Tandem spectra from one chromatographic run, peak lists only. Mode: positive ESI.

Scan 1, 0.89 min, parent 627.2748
127.0871(62)  147.0766(187)  155.0814(105)  169.0609(48)  171.0777(55)  185.0931(44)  186.0891(40)  199.0701(41)  226.1199(43)  227.1036(102)  244.1300(999)  245.1338(140)  297.1212(144)  331.1639(64)  356.1527(47)  366.1428(73)  384.1530(50)  463.1934(35)  470.2210(80)  471.2330(30)  624.0303(74)

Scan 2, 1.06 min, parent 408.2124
70.0666(73)  84.0802(37)  110.0728(46)  112.0862(34)  112.9921(87)  127.0857(133)  129.1030(68)  131.0023(999)  132.0084(57)  134.9999(50)  149.0130(424)  150.0161(35)  152.0586(42)  155.0835(55)  167.0239(133)  198.1163(39)  215.0698(46)  226.1198(42)  227.1122(43)  227.9696(108)  246.9915(47)  257.9752(36)  314.0015(507)  315.0038(64)  316.0031(41)  332.0102(593)  333.0159(49)  350.0210(228)

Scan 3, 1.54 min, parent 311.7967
70.0659(99)  110.0395(78)  110.0707(162)  111.0749(39)  120.0825(62)  127.0659(48)  127.0880(76)  131.0024(62)  132.0806(41)  149.0146(52)  180.0885(999)  181.0925(69)  190.0751(35)  193.0687(35)  210.0507(264)  211.0534(35)  220.1102(39)  224.0863(36)  225.0758(58)  238.0872(39)  241.0597(46)  242.0447(42)  248.1287(54)  267.0744(50)  276.1244(37)  302.1147(46)

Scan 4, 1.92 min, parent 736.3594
110.0711(119)  111.0755(45)  155.0924(60)  167.0924(70)  197.1026(158)  214.1291(101)  241.0821(94)  257.1256(81)  258.1063(70)  266.1241(48)  275.1332(67)  412.1955(48)  439.2366(59)  496.2614(64)  526.2410(64)  585.3010(83)  585.8045(100)  599.2949(113)  599.7969(91)  607.8120(128)  608.3148(69)  644.0101(60)  663.3247(123)  663.8282(177)  664.3268(45)  727.8429(124)  728.3521(105)  736.3590(999)

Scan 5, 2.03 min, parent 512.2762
70.0672(59)  112.0883(166)  140.0795(50)  147.0775(65)  157.1089(213)  167.1162(61)  195.1137(71)  209.1419(52)  237.1362(49)  266.1093(65)  276.1447(50)  369.7035(93)  370.2084(50)  390.7193(56)  391.7118(56)  426.2176(45)  434.7239(65)  439.7382(55)  448.2473(57)  482.7556(100)  485.2436(59)  491.2543(44)  495.2482(45)  503.2534(46)  503.7635(283)  504.2635(149)  504.7650(60)  512.2751(999)

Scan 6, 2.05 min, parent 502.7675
70.0663(234)  98.0616(90)  112.0882(156)  126.0554(127)  127.0875(88)  140.0837(72)  147.0768(216)  155.0828(64)  157.1089(211)  162.1138(90)  167.1190(137)  176.1126(63)  192.1149(80)  195.1141(207)  209.1394(129)  212.1428(68)  226.1184(135)  227.1030(74)  237.1356(162)  244.1294(999)  245.1326(133)  254.1613(190)  269.1630(68)  341.1825(516)  366.2146(138)  479.2710(133)  492.7725(167)  493.2788(93)

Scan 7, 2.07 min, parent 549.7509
70.0660(214)  126.0550(68)  127.0873(591)  128.0881(50)  130.0507(103)  147.0774(272)  148.0795(47)  155.0820(839)  156.0860(52)  167.1176(46)  195.1133(42)  226.1179(91)  227.1022(77)  244.1298(999)  245.1339(134)  252.1331(152)  266.1135(54)  323.1703(86)  392.1595(53)  420.2208(46)  424.1883(73)  437.1677(53)  471.2393(64)  472.7137(113)  473.2148(39)  514.7569(36)  523.2645(55)  534.2631(36)

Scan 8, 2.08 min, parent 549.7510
70.0656(192)  101.0737(48)  127.0866(782)  128.0902(116)  130.0520(144)  147.0772(335)  148.0814(48)  155.0815(991)  156.0845(79)  167.1187(50)  195.1141(66)  198.1251(48)  209.0911(68)  226.1194(73)  227.1020(171)  244.1294(999)  245.1329(119)  252.1340(184)  266.1155(80)  323.1727(112)  349.1882(59)  350.1918(42)  366.2123(44)  454.2035(59)  472.7120(136)  473.2164(123)  477.2455(92)  523.2684(43)

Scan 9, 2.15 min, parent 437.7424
70.0664(280)  98.0603(93)  126.0560(257)  127.0869(999)  128.0902(120)  129.1026(464)  130.1037(59)  147.0766(194)  155.0819(969)  156.0855(94)  167.1178(117)  172.1088(39)  186.1244(368)  195.1127(190)  227.1042(75)  244.1298(794)  245.1341(77)  252.1342(116)  283.1775(681)  284.1797(90)  293.1618(39)  312.1820(102)  349.1872(37)  360.7065(55)  372.2242(43)  380.2301(676)  381.2317(158)  429.2502(39)

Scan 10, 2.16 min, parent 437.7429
70.0661(285)  98.0610(137)  126.0554(235)  127.0870(999)  128.0907(87)  129.1028(446)  130.0509(38)  147.0772(193)  155.0818(805)  156.0841(82)  167.1187(97)  172.1081(34)  186.1245(350)  187.1277(33)  195.1138(123)  227.1030(69)  244.1298(701)  245.1331(73)  252.1342(128)  283.1771(591)  284.1803(103)  312.1792(69)  349.1884(39)  360.7058(36)  372.2242(71)  380.2294(516)  381.2329(138)  429.2438(35)

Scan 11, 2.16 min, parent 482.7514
70.0661(416)  115.0892(278)  127.0863(393)  130.0504(837)  136.0632(206)  147.0766(632)  155.0822(482)  197.1044(999)  198.1219(335)  212.1411(293)  214.1295(330)  226.1197(790)  243.1468(175)  269.1631(158)  283.1377(158)  289.1488(343)  297.1629(487)  328.2095(211)  337.1747(177)  345.6889(335)  355.1600(280)  372.1856(216)  411.2489(219)  439.2411(423)  468.2702(990)  469.2406(179)  469.2675(283)  479.2349(455)

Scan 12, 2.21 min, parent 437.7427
70.0659(338)  84.0819(36)  98.0607(139)  126.0554(220)  127.0871(999)  128.0903(78)  129.1026(489)  130.0505(44)  130.1057(33)  147.0767(200)  155.0820(754)  156.0850(75)  167.1185(94)  172.1087(47)  186.1241(352)  187.1270(39)  195.1131(127)  227.1032(62)  244.1297(706)  245.1326(97)  252.1343(111)  283.1770(536)  284.1799(103)  312.1786(54)  372.2247(52)  380.2292(493)  381.2321(129)

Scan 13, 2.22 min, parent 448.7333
70.0662(247)  110.0710(32)  126.0554(60)  127.0871(999)  128.0914(58)  129.1054(32)  136.0610(55)  147.0761(56)  155.0824(683)  156.0840(77)  244.1299(91)  252.1335(55)  291.1429(62)  292.1290(52)  323.1709(120)  343.1761(91)  371.6970(49)  388.1966(269)  389.1852(109)  402.2077(111)  420.2228(203)  421.2219(42)  448.7281(35)

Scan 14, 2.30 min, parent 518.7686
70.0657(180)  98.0604(118)  126.0555(236)  127.0871(882)  129.1013(228)  138.0549(101)  147.0769(123)  155.0820(999)  156.0866(89)  167.1181(100)  186.1237(124)  195.1138(126)  205.0979(473)  227.1027(80)  233.0926(177)  235.1083(270)  244.1295(739)  244.1650(105)  252.1341(182)  253.1191(457)  263.1030(174)  281.1143(123)  283.1781(216)  349.1864(81)  380.2297(423)  381.2313(120)  391.2000(136)  477.2833(84)

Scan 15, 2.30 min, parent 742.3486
84.0451(115)  126.0551(999)  127.0585(106)  129.1028(224)  133.0612(96)  138.0549(202)  155.0826(69)  168.0661(155)  186.0772(160)  186.1241(298)  204.0871(912)  205.0920(82)  247.1028(93)  381.1757(59)  412.2209(57)  455.1899(81)  472.2150(61)  552.2402(73)  567.7798(131)  568.2783(70)  569.2665(122)  649.2935(59)  663.3456(73)  666.3187(99)  669.3190(683)  669.8194(601)  670.3207(270)  723.3414(88)

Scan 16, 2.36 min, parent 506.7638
70.0656(234)  110.0719(437)  126.0553(108)  127.0867(984)  128.0899(84)  129.1025(329)  147.0781(68)  155.0818(999)  156.0845(77)  166.0611(119)  167.1177(75)  186.1243(246)  195.1139(120)  207.1212(61)  227.1025(66)  235.1192(286)  244.1303(173)  245.1141(537)  252.1325(75)  266.1164(59)  274.1319(92)  283.1770(500)  284.1788(85)  332.1712(126)  373.2074(60)  429.7290(92)  430.2308(82)  486.2453(88)

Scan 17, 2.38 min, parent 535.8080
70.0662(178)  98.0608(61)  126.0551(85)  127.0866(106)  129.1040(141)  130.0509(88)  147.0770(396)  155.0820(134)  157.1087(66)  162.1142(146)  167.1181(62)  176.1112(160)  195.1130(146)  227.1033(142)  237.1340(48)  244.1301(999)  245.1199(145)  252.1356(58)  254.1624(152)  269.1606(67)  283.1759(109)  333.2028(48)  366.2161(85)  380.2303(153)  463.2670(93)  477.2831(89)  527.2969(44)  535.8083(283)

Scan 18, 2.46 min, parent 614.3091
70.0658(111)  105.0665(430)  110.0719(143)  126.0556(119)  127.0874(217)  129.1031(221)  155.0822(326)  181.0609(181)  186.1244(160)  199.0724(117)  216.0985(492)  235.1189(171)  245.1132(999)  246.1183(128)  252.1343(125)  273.1195(291)  283.1764(484)  309.1926(106)  332.1722(121)  429.2251(117)  429.7263(119)  430.2294(146)  478.2526(194)  486.2469(173)  506.7646(180)  507.2650(122)  527.2813(422)  614.3081(380)

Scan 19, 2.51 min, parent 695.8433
129.1027(58)  130.0500(48)  147.0766(187)  155.0826(34)  157.0987(45)  185.0925(52)  226.1192(58)  227.1025(76)  244.1294(999)  245.1324(142)  271.1515(120)  283.1423(46)  325.6721(36)  331.1609(178)  380.1945(33)  496.2611(60)  553.2823(91)  695.8402(65)

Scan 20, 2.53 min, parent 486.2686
70.0661(224)  98.0610(170)  126.0557(319)  127.0871(828)  128.0902(69)  129.1030(319)  147.0770(90)  155.0821(999)  156.0851(92)  167.1186(157)  186.1246(235)  195.1137(251)  244.1299(476)  245.1152(119)  252.1350(214)  283.1772(558)  284.1803(94)  312.1798(97)  312.6753(101)  349.1876(72)  360.7063(105)  361.2013(105)  380.2296(700)  381.2325(165)  409.2312(102)  409.7283(99)  477.2817(198)  478.2851(67)

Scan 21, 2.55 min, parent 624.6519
70.0661(65)  84.0454(46)  101.0719(49)  110.0715(33)  126.0557(133)  127.0869(122)  129.1026(125)  155.0822(144)  157.0978(181)  185.0927(60)  186.1237(40)  195.1141(37)  204.0875(33)  226.1195(96)  244.1295(128)  252.1351(36)  266.1135(34)  283.1425(43)  283.1776(87)  380.2295(62)  383.1671(32)  477.9891(54)  540.0048(104)  558.0157(35)  622.0287(999)  623.0314(162)

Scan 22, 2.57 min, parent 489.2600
70.0658(261)  98.0607(175)  126.0556(323)  127.0870(999)  128.0900(99)  129.1027(358)  147.0770(126)  155.0820(993)  156.0848(99)  167.1183(137)  186.1242(256)  195.1133(222)  244.1297(528)  245.1293(90)  252.1351(180)  283.1767(536)  284.1805(99)  312.1794(98)  312.6777(59)  349.1864(67)  360.7058(72)  361.2034(62)  380.2298(675)  381.2323(178)  409.2309(51)  409.7291(48)  477.2816(149)  478.2849(51)

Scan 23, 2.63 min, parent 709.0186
70.0651(85)  84.0438(122)  126.0535(999)  127.0849(160)  129.1012(104)  133.0591(135)  138.0539(256)  155.0796(204)  162.1101(73)  168.0638(126)  176.1085(99)  186.0738(107)  195.1108(146)  204.0838(769)  205.0873(76)  226.1161(140)  244.1261(76)  252.1321(69)  254.1575(335)  283.1365(68)  310.1726(127)  380.2225(72)  384.1456(159)  555.3052(134)  555.8052(81)  569.2578(123)  652.3591(72)  666.3107(81)

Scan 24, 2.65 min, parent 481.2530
70.0654(483)  98.0592(89)  110.0706(326)  120.0805(110)  126.0542(158)  127.0858(999)  129.0654(82)  129.1013(510)  147.0759(181)  155.0805(915)  156.0825(84)  157.0957(157)  167.0804(129)  185.0915(92)  186.1221(283)  195.1112(104)  213.1201(129)  226.1165(98)  229.1529(184)  244.1276(719)  245.1291(82)  252.1312(207)  266.1105(126)  283.1726(652)  311.1694(99)  312.1757(99)  380.2237(790)  381.2254(130)

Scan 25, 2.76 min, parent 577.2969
70.0647(122)  98.0587(67)  126.0532(143)  127.0845(711)  128.0870(61)  155.0788(999)  156.0817(92)  167.1146(77)  195.1093(125)  213.1194(101)  224.1352(50)  226.1145(57)  252.1297(252)  349.1801(105)  354.6859(115)  355.1871(59)  403.2114(259)  403.7128(143)  451.7362(167)  452.2382(76)  454.2324(52)  479.2264(47)  483.2571(65)  500.2614(293)  500.7628(194)  501.2645(60)  551.2825(68)  577.2918(64)

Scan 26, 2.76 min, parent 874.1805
126.0524(239)  155.0788(251)  195.1093(130)  204.0827(166)  214.1252(117)  226.1140(184)  244.1246(180)  283.1353(143)  283.1709(118)  380.2222(295)  467.2396(158)  477.2733(141)  504.2390(169)  504.5696(122)  585.2866(149)  607.8000(142)  608.3016(347)  608.8032(203)  663.3111(163)  663.8167(132)  755.8489(383)  756.3508(285)  756.8530(129)  797.9049(114)  804.8746(121)  836.4207(138)  846.4324(115)  874.1793(999)

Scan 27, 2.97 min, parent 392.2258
70.0675(59)  86.0987(130)  102.0571(30)  116.0736(468)  117.0763(59)  119.0514(40)  120.0836(236)  130.0685(98)  131.0716(46)  136.0790(999)  137.0818(109)  156.0831(73)  159.0951(130)  160.0988(62)  170.0635(34)  186.0959(64)  203.1076(30)  204.1078(61)  231.1176(112)  249.1287(108)  249.1647(183)  279.1393(55)

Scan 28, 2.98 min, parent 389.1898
70.0678(71)  116.0734(577)  117.0773(52)  120.0834(91)  130.0682(806)  131.0720(87)  132.0839(272)  136.0788(144)  142.0691(70)  156.0845(431)  157.0859(86)  159.0955(999)  160.0987(131)  167.0862(51)  170.0640(298)  174.0945(135)  183.0954(114)  184.0796(64)  186.0969(59)  187.0914(104)  201.1068(161)  203.1076(356)  213.0908(76)  228.1175(79)  229.1019(133)  246.1296(66)  249.1275(54)  257.0974(234)

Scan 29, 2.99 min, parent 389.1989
70.0692(76)  116.0763(590)  120.0869(101)  130.0711(878)  131.0750(79)  132.0869(299)  136.0824(52)  142.0722(78)  156.0876(350)  157.0906(69)  158.0917(47)  159.0990(999)  160.1021(120)  167.0891(72)  170.0679(223)  174.0994(119)  183.0997(130)  184.0848(61)  185.1008(46)  186.0995(49)  187.0949(112)  201.1117(120)  203.1117(303)  213.0973(57)  228.1227(55)  229.1077(128)  246.1351(53)  257.1033(163)

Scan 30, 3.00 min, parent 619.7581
70.0691(487)  84.0488(283)  86.1008(216)  101.0756(179)  115.0922(373)  126.0608(166)  127.0920(170)  129.1082(256)  141.1082(265)  155.0881(241)  157.1045(300)  169.1052(250)  186.1322(179)  195.1216(221)  198.1320(213)  226.0917(223)  226.1292(999)  243.1570(199)  266.1268(168)  283.1531(363)  294.1577(156)  297.1688(176)  337.1662(190)  354.1932(313)  380.2110(204)  380.2443(171)  451.2498(165)  540.0289(238)

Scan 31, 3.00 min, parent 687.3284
70.0693(267)  115.0917(149)  126.0610(121)  127.0926(161)  129.1085(108)  133.0681(172)  136.0822(999)  137.0848(100)  155.0893(228)  157.1052(150)  195.1221(123)  198.1324(146)  226.1291(603)  243.1562(98)  248.0998(299)  249.1711(832)  250.1744(125)  251.1146(177)  266.1241(101)  277.1664(579)  279.1097(376)  283.1546(201)  337.1638(125)  354.1913(169)  380.2111(103)  380.2436(125)  411.1685(300)  687.3279(99)

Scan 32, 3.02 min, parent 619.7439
70.0672(523)  84.0470(190)  101.0732(135)  115.0892(306)  127.0889(182)  129.1053(210)  141.1054(245)  155.0844(271)  157.1001(340)  169.1013(268)  186.1287(186)  195.1158(206)  198.1280(278)  226.1233(999)  243.1489(188)  266.1193(141)  283.1462(310)  297.1600(130)  323.1768(214)  337.1573(131)  340.2044(130)  341.1888(161)  354.1844(248)  380.2029(146)  380.2338(132)  451.2376(126)  540.0157(320)  558.0251(153)

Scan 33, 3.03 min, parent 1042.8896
70.0676(75)  115.0890(48)  127.0891(260)  155.0849(410)  157.1016(46)  195.1177(49)  198.1290(44)  213.1271(50)  226.1235(221)  244.1353(42)  252.1410(96)  283.1468(67)  297.1607(75)  337.1570(44)  354.1840(138)  380.2361(43)  451.2744(180)  477.2551(49)  548.3279(47)  689.8714(53)  915.0096(114)  915.5098(116)  916.0089(74)  991.2032(53)  991.5276(60)  1001.5004(56)  1006.8572(46)  1042.8907(999)

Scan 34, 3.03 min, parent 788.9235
70.0672(283)  101.0737(119)  115.0898(196)  126.0581(143)  127.0895(432)  155.0848(752)  169.1008(114)  195.1171(170)  198.1276(188)  213.1279(118)  226.1234(999)  227.1255(128)  243.1501(121)  252.1398(272)  283.1461(141)  297.1625(349)  337.1568(184)  349.1932(186)  354.1834(239)  354.2195(177)  451.2739(430)  452.2739(152)  610.3418(271)  610.6768(281)  611.0134(151)  674.3384(138)  708.3890(216)  709.3925(188)

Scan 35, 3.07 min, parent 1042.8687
70.0660(114)  126.0542(129)  127.0861(331)  155.0814(673)  167.1178(62)  195.1142(61)  204.0869(72)  213.1218(148)  226.1187(353)  243.1452(64)  252.1339(172)  266.1147(74)  283.1382(89)  297.1596(104)  349.1882(82)  354.1783(163)  380.2294(76)  451.2654(246)  477.2421(81)  495.2472(80)  548.3180(87)  914.9881(144)  915.4839(123)  915.9899(79)  984.5269(63)  984.8486(66)  1001.4799(73)  1042.8657(999)

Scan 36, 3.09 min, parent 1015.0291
126.0564(46)  127.0866(213)  155.0818(419)  195.1119(45)  213.1233(100)  224.1398(48)  226.1174(139)  244.1288(275)  252.1344(188)  283.1389(82)  297.1535(51)  349.1879(94)  354.1774(81)  365.1433(58)  380.2231(51)  451.2345(75)  451.2621(103)  495.2529(60)  548.3167(266)  549.3138(60)  694.3854(52)  791.4363(190)  792.4419(100)  937.4957(141)  937.9944(163)  938.4995(72)  945.4705(52)  1015.0314(999)

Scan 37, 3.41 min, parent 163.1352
80.0498(999)  81.0531(72)  106.0663(52)  148.1146(79)

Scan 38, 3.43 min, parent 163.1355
80.0501(999)  81.0525(75)  84.9603(35)  134.0961(34)  148.1113(55)

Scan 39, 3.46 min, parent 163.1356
80.0499(999)  81.0547(54)  106.0655(38)  134.0954(35)  148.1142(40)

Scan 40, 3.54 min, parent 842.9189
70.0660(51)  101.0711(35)  130.0500(37)  147.0761(191)  211.1436(32)  226.1186(101)  227.1019(66)  233.1277(84)  244.1284(999)  245.1310(120)  261.1221(63)  278.1505(40)  354.1750(71)  355.1614(128)  372.1842(56)  374.2054(34)  389.1803(155)  390.1819(37)  454.2274(67)  614.2874(47)  632.2993(45)  664.3626(55)  728.3569(52)  827.4260(126)  828.4261(57)

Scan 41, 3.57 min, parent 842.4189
70.0659(34)  84.0449(55)  101.0722(67)  115.0861(33)  130.0497(52)  147.0766(185)  155.0820(34)  167.1172(35)  198.1214(33)  209.0905(34)  226.1184(128)  227.1031(72)  233.1280(66)  244.1288(999)  245.1319(133)  261.1224(56)  278.1493(38)  354.1743(81)  355.1602(157)  389.1820(152)  390.1840(58)  454.2265(61)  599.3207(39)  614.2908(56)  664.3619(48)  728.3533(50)  827.4255(118)  828.4324(56)

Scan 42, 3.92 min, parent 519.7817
86.0966(264)  110.0714(154)  132.1017(192)  136.0751(141)  155.0815(108)  166.0624(141)  197.1270(86)  207.1231(306)  215.1382(391)  216.1419(63)  235.1180(999)  236.1195(157)  243.1342(74)  245.1856(57)  252.1434(49)  268.1649(57)  273.1333(67)  301.1281(89)  318.1433(57)  370.1852(49)  398.1825(161)  399.2569(48)  431.2390(111)  432.2372(55)  449.2490(49)  459.2317(186)  460.2318(54)  477.2405(66)

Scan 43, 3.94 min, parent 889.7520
70.0660(40)  101.0708(51)  136.0756(102)  147.0768(157)  183.1496(51)  193.0966(45)  211.1418(99)  226.1193(187)  227.1026(121)  233.1269(115)  244.1283(999)  245.1316(169)  261.1235(97)  278.1497(81)  355.1584(167)  374.2049(45)  389.1809(379)  390.1840(62)  486.2292(55)  551.2762(43)  599.3163(41)  614.2914(94)  615.2892(55)  632.3039(86)  728.3593(49)  857.4061(96)  858.4196(59)  886.3610(64)

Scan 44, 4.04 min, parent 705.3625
86.0971(68)  110.0717(262)  136.0752(79)  155.0816(295)  166.0617(116)  167.0931(112)  197.1036(246)  207.1221(144)  208.0711(215)  225.0979(999)  226.1010(135)  235.1182(293)  245.1866(85)  268.1657(217)  372.1659(264)  398.1790(74)  399.2591(470)  400.2597(85)  410.7104(71)  424.7066(130)  425.2049(91)  501.2070(260)  502.2093(81)  562.3205(94)  614.2913(251)  615.2883(82)  624.3121(67)  705.3596(304)

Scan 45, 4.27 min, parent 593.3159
86.0967(185)  110.0711(173)  120.0805(999)  121.0841(144)  132.1026(126)  133.0859(84)  136.0770(66)  155.0829(181)  166.0612(152)  207.1242(206)  235.1188(786)  236.1219(109)  245.1853(63)  249.1219(687)  250.1259(104)  252.1436(68)  268.1623(81)  273.1359(100)  277.1181(415)  278.1198(83)  301.1284(92)  330.1925(111)  348.2032(120)  398.1810(154)  399.1863(61)  399.2599(140)  403.2357(65)  511.2639(68)

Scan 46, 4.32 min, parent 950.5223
70.0672(353)  116.0730(435)  126.0576(429)  155.0846(383)  167.1205(359)  195.1163(443)  212.1079(331)  226.1239(458)  233.1334(362)  318.1502(574)  323.1770(365)  331.1829(385)  341.1862(470)  415.2336(339)  430.2533(511)  438.2429(902)  458.2461(644)  472.2272(372)  535.2966(769)  536.2980(321)  557.3186(371)  614.3403(476)  632.3507(702)  729.4042(999)  730.4070(460)  891.4958(333)  940.5258(385)  941.0266(432)

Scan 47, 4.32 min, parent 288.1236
115.0550(42)  125.0172(57)  131.0755(42)  150.0256(159)  162.0511(70)  167.0523(139)  181.9988(51)  199.0255(74)  214.0490(999)  215.0525(96)  216.0465(357)  217.0479(41)

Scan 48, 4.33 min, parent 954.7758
116.0737(432)  126.0579(442)  155.0872(355)  195.1161(588)  212.1075(367)  226.1235(407)  233.1339(395)  268.1689(324)  318.1515(472)  323.1773(373)  331.1824(382)  341.1869(364)  430.2526(856)  438.2427(836)  439.2449(353)  458.2467(947)  472.2258(315)  535.2952(722)  536.3008(319)  557.3174(526)  614.3406(435)  632.3481(479)  729.4006(999)  730.4073(385)  876.4741(411)  890.9934(310)  940.5317(422)  941.0273(530)

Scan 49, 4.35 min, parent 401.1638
137.0638(39)  150.0420(180)  178.0377(999)  179.0408(127)  180.0344(44)  207.0652(82)  209.0803(35)  310.0986(100)

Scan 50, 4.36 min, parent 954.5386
70.0675(470)  116.0736(627)  120.0854(427)  126.0595(572)  155.0866(361)  195.1189(574)  212.1108(379)  226.1261(522)  318.1548(467)  331.1860(321)  341.1921(418)  359.1828(332)  420.2385(339)  430.2585(862)  438.2481(994)  458.2539(903)  472.2334(414)  535.3036(905)  557.3210(414)  614.3480(511)  627.0244(340)  632.3590(581)  729.4141(999)  730.4161(379)  891.5038(328)  892.0084(359)  940.5374(474)  941.0372(559)

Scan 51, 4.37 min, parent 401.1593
137.0623(38)  150.0399(231)  178.0352(999)  179.0384(119)  180.0319(41)  207.0624(79)  209.0772(30)  310.0946(85)

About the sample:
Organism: Homo sapiens
Mass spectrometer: maXis
Treatment: after tooth brushing
Time: time point 2
Material: saliva
Extract: methanol
Study: SEED - Saliva Metabolomics
MassIVE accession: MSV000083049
